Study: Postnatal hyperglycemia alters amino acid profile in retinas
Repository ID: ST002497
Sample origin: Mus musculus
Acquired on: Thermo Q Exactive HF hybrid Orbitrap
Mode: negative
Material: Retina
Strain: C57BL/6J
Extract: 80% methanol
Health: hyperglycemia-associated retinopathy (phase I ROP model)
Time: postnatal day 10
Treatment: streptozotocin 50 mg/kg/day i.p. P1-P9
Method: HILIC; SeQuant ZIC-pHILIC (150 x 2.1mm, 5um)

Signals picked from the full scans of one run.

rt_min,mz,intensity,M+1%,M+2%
9.14,232.0642,4.4e4,-,-
9.14,173.0556,2.3e4,-,-
9.14,436.1193,2.2e4,-,-
9.14,145.0606,2.2e4,-,-
9.16,114.0323,6.0e4,-,-
9.16,282.1679,5.3e4,-,-
9.16,419.1291,4.0e4,-,-
9.16,222.0433,3.8e4,-,-
9.16,153.0270,2.3e4,-,-
9.19,212.0225,1.6e5,5,-
9.19,277.0858,1.3e5,10,-
9.19,114.0763,7.6e4,-,-
9.19,245.0425,5.6e4,-,-
9.19,306.0825,4.9e4,-,-
9.21,255.0181,3.4e4,-,-
9.21,154.0474,3.2e4,-,-
9.21,201.1234,3.0e4,-,-
9.21,253.0308,2.4e4,-,-
9.21,259.0042,2.4e4,-,-
9.21,210.0431,2.0e4,-,-
9.24,746.2506,6.5e4,39,-
9.24,254.0334,4.5e4,-,-
9.24,94.9624,3.6e4,-,-
9.24,177.0394,3.4e4,-,-
9.24,140.9851,3.4e4,-,-
9.24,507.1219,3.0e4,-,-
9.24,89.0078,2.8e4,-,-
9.24,381.0307,2.6e4,-,-
9.24,378.1038,2.5e4,-,-
9.24,288.0719,2.4e4,-,-
9.26,485.1400,9.7e4,20,-
9.26,345.0795,4.1e4,-,-
9.28,236.0041,1.1e5,-,-
9.28,242.0404,7.0e4,13,-
9.28,312.1197,2.9e4,-,-
9.28,115.0517,1.9e4,-,-
9.30,180.1101,1.1e5,-,-
9.30,114.0771,7.1e4,-,-
9.30,122.9745,6.6e4,-,-
9.30,146.9647,4.0e4,-,-
9.30,235.9528,3.6e4,-,-
9.30,91.0387,3.1e4,-,-
9.30,301.1399,2.6e4,-,-
9.30,666.2147,2.5e4,-,-
9.30,688.1962,2.4e4,-,-
9.30,203.0914,2.1e4,-,-
9.30,283.0679,1.8e4,-,-
9.32,226.0383,1.8e5,7,5
9.32,463.1580,1.6e5,22,-
9.32,265.0437,8.9e4,-,-
9.34,187.1077,1.5e5,8,-
9.34,163.0389,1.4e5,-,-
9.34,225.0543,1.2e5,-,-
9.34,405.1038,1.1e5,20,-
9.34,118.0398,3.7e4,-,-
9.34,216.0981,3.4e4,-,-
9.34,91.0387,2.6e4,-,-
9.34,166.0168,2.0e4,-,-
9.34,146.0712,1.9e4,-,-
9.37,132.0555,1.1e5,-,-
9.37,145.0508,1.0e5,-,-
9.37,163.0614,8.6e4,-,-
9.37,91.0289,6.7e4,-,-
9.37,131.0351,6.7e4,-,-
9.37,136.0504,5.4e4,-,-
9.37,121.0507,5.2e4,-,-
9.37,148.0504,5.1e4,-,-
9.37,371.1091,4.7e4,-,-
9.37,133.0507,4.6e4,-,-
9.37,186.0775,4.1e4,-,-
9.37,150.0661,4.0e4,-,-
9.37,134.0347,3.9e4,-,-
9.37,122.0347,3.8e4,-,-
9.37,175.0599,3.7e4,-,-
9.37,124.0503,3.6e4,-,-
9.37,171.0667,3.6e4,-,-
9.37,120.0554,3.5e4,-,-
9.37,130.0398,3.5e4,-,-
9.37,111.0551,3.4e4,-,-
9.37,159.0666,3.4e4,-,-
9.37,157.0508,3.1e4,-,-
9.37,108.0191,2.8e4,-,-
9.37,89.0384,2.7e4,-,-
9.37,147.0664,2.6e4,-,-
9.37,172.0619,2.5e4,-,-
9.37,149.0458,2.5e4,-,-
9.37,138.0660,2.4e4,-,-
9.37,282.1202,2.2e4,-,-
9.37,189.0769,1.8e4,-,-
9.37,300.0251,1.8e4,-,-
9.37,437.1673,1.8e4,-,-
9.39,168.0768,1.4e5,-,-
9.39,189.0030,1.4e5,8,-
9.39,117.0181,1.3e5,-,-
9.39,205.0821,6.2e4,-,-
9.39,355.0305,5.7e4,32,-
9.39,161.0080,5.0e4,-,-
9.39,403.5551,3.8e4,29,-
9.39,364.0587,3.8e4,-,-
9.39,270.0649,3.6e4,-,-
